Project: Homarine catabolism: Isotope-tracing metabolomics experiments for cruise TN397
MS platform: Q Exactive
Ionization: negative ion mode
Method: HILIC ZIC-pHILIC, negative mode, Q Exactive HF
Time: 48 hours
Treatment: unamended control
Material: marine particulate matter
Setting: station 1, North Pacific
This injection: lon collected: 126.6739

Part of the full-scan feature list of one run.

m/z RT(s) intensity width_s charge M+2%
241.0844 784 5.1e4 27 - -
102.0184 784 4.2e4 7 - -
139.0615 784 3.9e4 9 - -
123.0302 785 7.3e4 48 - -
93.0447 785 6.5e4 47 - -
127.0139 785 4.7e4 21 - -
191.9751 786 5.6e4 14 - -
91.0388 786 4.0e4 18 - -
127.0391 786 3.9e4 9 - -
61.0174 787 2.2e5 7 - -
203.0933 787 9.3e4 60 - -
255.0998 788 6.4e4 26 - -
211.0734 788 6.0e4 47 - -
83.9930 788 4.1e4 18 - -
107.0240 789 4.2e5 23 - -
161.0824 789 1.4e5 13 - -
191.0932 789 9.8e4 41 - -
158.0544 789 4.6e4 6 - -
256.9467 789 3.9e4 8 - -
61.0270 790 8.7e4 19 - -
192.9720 791 5.9e4 7 - -
115.0138 791 8.3e4 33 - -
114.0550 791 4.8e4 15 - -
124.0586 791 4.4e4 7 - -
155.0453 791 4.1e4 13 - -
185.0462 791 3.9e4 10 - -
121.0396 792 2.6e5 15 - -
146.0543 792 1.1e5 40 - -
101.0345 792 8.6e4 62 - -
132.0386 792 6.3e4 58 - -
141.0296 792 5.2e4 6 - -
153.0296 792 4.9e4 6 - -
117.0193 793 1.1e5 6 - -
154.0613 793 7.8e4 19 - -
152.0821 793 3.9e4 6 - -
84.0079 794 2.0e5 102 - -
132.0193 794 7.2e4 35 - -
126.0185 794 5.8e4 20 - -
205.1594 794 5.5e4 23 - -
61.0016 795 1.9e5 6 - -
61.0359 795 1.2e5 10 - -
68.0242 795 6.6e4 10 - -
121.0590 795 6.2e4 32 - -
215.0935 795 4.7e4 15 - -
76.0028 796 2.6e5 39 - -
93.0334 796 2.6e5 186 - -
156.0405 796 4.2e4 12 - -
151.0504 797 9.2e4 64 - -
84.0443 797 9.1e4 35 - -
94.0398 797 8.9e4 28 - -
225.0891 797 8.7e4 37 - -
80.0242 797 8.2e4 43 - -
200.0573 797 7.9e4 37 - -
176.0822 797 6.3e4 37 - -
112.0505 797 6.1e4 43 - -
214.0786 797 5.0e4 16 - -
108.0192 798 4.4e5 38 - -
67.0289 798 3.0e5 30 - -
96.0556 798 2.8e5 47 - -
116.0243 798 2.7e5 28 - -
177.0775 798 2.7e5 41 - -
111.0189 798 2.6e5 41 - -
84.0191 798 2.0e5 41 - -
137.0346 798 2.0e5 34 - -
134.0714 798 1.8e5 59 - -
198.0780 798 1.8e5 59 - -
104.0243 798 1.7e5 34 - -
190.0729 798 1.6e5 44 - -
160.0620 798 1.6e5 43 - -
184.0622 798 1.6e5 20 - -
147.0302 798 1.4e5 10 - -
162.0777 798 1.4e5 27 - -
178.0615 798 1.3e5 33 - -
150.0300 798 1.3e5 31 - -
188.0573 798 1.2e5 11 - -
142.0401 798 1.2e5 18 - -
79.0289 798 1.1e5 27 - -
176.0458 798 1.0e5 20 - -
213.0891 798 1.0e5 18 - -
115.0290 798 9.5e4 36 - -
117.0446 798 9.2e4 14 - -
179.0567 798 9.1e4 47 - -
199.0734 798 9.0e4 19 - -
169.0512 798 7.7e4 45 - -
97.0032 798 7.3e4 36 - -
125.0710 798 6.7e4 19 - -
126.0298 798 6.5e4 31 - -
165.0409 798 5.7e4 10 - -
217.0725 798 5.1e4 13 - -
103.0289 798 4.7e4 17 - -
80.0106 798 4.4e4 9 - -
98.0236 799 4.2e5 50 - -
175.0618 799 4.2e5 34 - -
73.0157 799 3.7e5 22 - -
186.0779 799 3.2e5 58 - -
149.0460 799 3.2e5 52 - -
89.0133 799 2.7e5 37 - -
146.0714 799 2.7e5 45 - -
144.0558 799 2.6e5 44 - -
114.0186 799 2.3e5 55 - -
119.0240 799 2.3e5 41 - -
108.0556 799 2.1e5 41 - -
161.0461 799 2.0e5 41 - -
117.0196 799 2.0e5 6 - -
187.0619 799 2.0e5 41 - -
120.0192 799 1.8e5 30 - -
135.0554 799 1.8e5 38 - -
96.0079 799 1.7e5 38 - -
152.0457 799 1.7e5 46 - -
135.0302 799 1.5e5 33 - -
110.0236 799 1.4e5 19 - -
143.1068 799 1.4e5 211 - -
138.0299 799 1.4e5 38 - -
137.0459 799 1.2e5 44 - -
193.0726 799 1.1e5 13 - -
100.0029 799 1.0e5 53 - -
210.0782 799 1.0e5 35 - -
183.0670 799 1.0e5 56 - -
196.0624 799 9.7e4 28 - -
135.0190 799 8.7e4 6 - -
143.0354 799 8.4e4 24 - -
172.0509 799 8.2e4 23 - -
119.0352 799 8.0e4 47 - -
185.0462 799 7.5e4 7 - -
188.0936 799 7.1e4 13 - -
162.0301 799 6.4e4 15 - -
118.0036 799 6.3e4 31 - -
207.0883 799 5.9e4 8 - -
96.0317 799 5.8e4 10 - -
141.0659 799 5.2e4 20 - -
237.0890 799 5.0e4 31 - -
119.0478 799 4.8e4 46 - -
112.0029 799 4.5e4 8 - -
99.0188 800 4.5e5 47 - -
69.0082 800 3.3e5 41 - -
189.0776 800 2.6e5 46 - -
113.0345 800 2.0e5 22 - -
139.0503 800 1.6e5 34 - -
140.9646 800 1.4e5 113 - -
228.0887 800 1.1e5 32 - -
113.0233 800 6.8e4 12 - -
178.0729 800 4.9e4 6 - -
160.9535 800 4.4e4 6 - -
185.9490 800 4.1e4 9 - -
223.0734 800 3.9e4 13 - -
92.0494 801 1.5e5 128 - -
191.0569 801 9.9e4 35 - -
112.0393 801 9.4e4 32 - -
96.0444 801 8.1e4 41 - -
164.0651 801 6.3e4 35 - -
176.0571 801 6.2e4 54 - -
127.0139 801 6.0e4 12 - -
224.0940 801 5.8e4 10 - -
181.0135 801 4.9e4 9 - -
168.0769 801 4.1e4 7 - -
94.0286 802 1.8e5 41 - -
174.0778 802 1.1e5 38 - -
213.0734 802 8.9e4 14 - -
61.0362 802 8.4e4 13 - -
146.0461 802 4.4e4 21 - -
61.0175 803 3.1e5 11 - -
146.0351 803 2.0e5 35 - -
173.0825 803 2.0e5 51 - -
98.0348 803 1.8e5 41 - -
117.0197 803 1.6e5 7 - -
151.0616 803 1.0e5 33 - -
158.0715 803 9.9e4 27 - -
71.0126 803 9.0e4 30 - -
137.0539 803 7.6e4 40 - -
135.0383 803 7.3e4 31 - -
230.1046 803 6.6e4 43 - -
85.0031 803 6.4e4 32 - -
141.0296 803 6.0e4 24 - -
92.0130 803 5.8e4 14 - -
153.0296 803 4.8e4 8 - -
158.0544 803 4.2e4 10 - -
166.0615 803 1.6e5 41 - -
115.0502 803 7.2e4 21 - -
99.0076 803 4.8e4 20 - -
137.0347 804 2.2e5 23 - -
160.0508 804 1.9e5 36 - -
110.0429 804 1.8e5 41 - -
140.0456 804 1.6e5 41 - -
135.0666 804 1.4e5 21 - -
72.0079 804 1.4e5 50 - -
92.0323 804 1.4e5 42 - -
216.0888 804 1.3e5 41 - -
164.0821 804 1.0e5 53 - -
204.0885 804 9.7e4 24 - -
93.0446 804 9.1e4 26 - -
66.0166 804 7.8e4 31 - -
96.0192 804 7.5e4 28 - -
155.0354 804 7.2e4 44 - -
99.0552 804 5.7e4 31 - -
124.0545 804 5.6e4 34 - -
170.0465 804 5.3e4 35 - -
226.0733 804 4.8e4 19 - -
147.0667 805 4.2e5 41 - -
162.0665 805 3.6e5 46 - -
121.0396 805 3.4e5 32 - -
